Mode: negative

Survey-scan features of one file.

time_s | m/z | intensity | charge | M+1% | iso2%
327 | 683.397 | 1.1e1 | - | - | -
328 | 713.244 | 1.1e1 | - | - | -
328 | 147.893 | 4.1e0 | - | - | -
329 | 660.253 | 2.1e1 | - | - | -
329 | 537.313 | 1.0e1 | - | - | -
330 | 115.923 | 1.2e1 | - | - | -
330 | 190.929 | 9.1e0 | - | - | -
330 | 619.304 | 7.5e0 | - | - | -
330 | 953.328 | 5.1e0 | - | - | -
331 | 183.014 | 1.9e1 | - | - | -
331 | 901.298 | 1.1e1 | - | - | -
331 | 112.984 | 8.1e0 | - | - | -
331 | 179.101 | 7.1e0 | - | - | -
332 | 535.300 | 2.6e1 | - | - | -
332 | 223.065 | 1.5e1 | - | - | -
332 | 825.310 | 1.4e1 | - | - | -
332 | 100.929 | 9.1e0 | - | - | -
332 | 536.315 | 8.1e0 | - | - | -
332 | 502.149 | 6.1e0 | - | - | -
333 | 257.128 | 2.5e1 | - | - | -
333 | 122.058 | 1.1e1 | - | - | -
333 | 121.026 | 7.1e0 | - | - | -
333 | 873.279 | 5.1e0 | - | - | -
333 | 190.916 | 8.1e0 | - | - | -
333 | 125.867 | 7.1e0 | - | - | -
334 | 218.865 | 6.8e0 | - | - | -
334 | 144.909 | 4.1e0 | - | - | -
334 | 757.242 | 2.5e1 | - | - | -
334 | 758.230 | 1.3e1 | - | - | -
334 | 100.933 | 8.1e0 | - | - | -
335 | 134.985 | 1.2e1 | - | - | -
335 | 174.874 | 1.1e1 | - | - | -
335 | 589.287 | 5.1e0 | - | - | -
336 | 555.112 | 1.3e1 | - | - | -
336 | 103.921 | 1.1e1 | - | - | -
336 | 579.327 | 8.1e0 | - | - | -
336 | 811.287 | 7.2e0 | - | - | -
336 | 838.331 | 6.1e0 | - | - | -
336 | 133.009 | 1.3e1 | - | - | -
336 | 537.311 | 1.1e1 | - | - | -
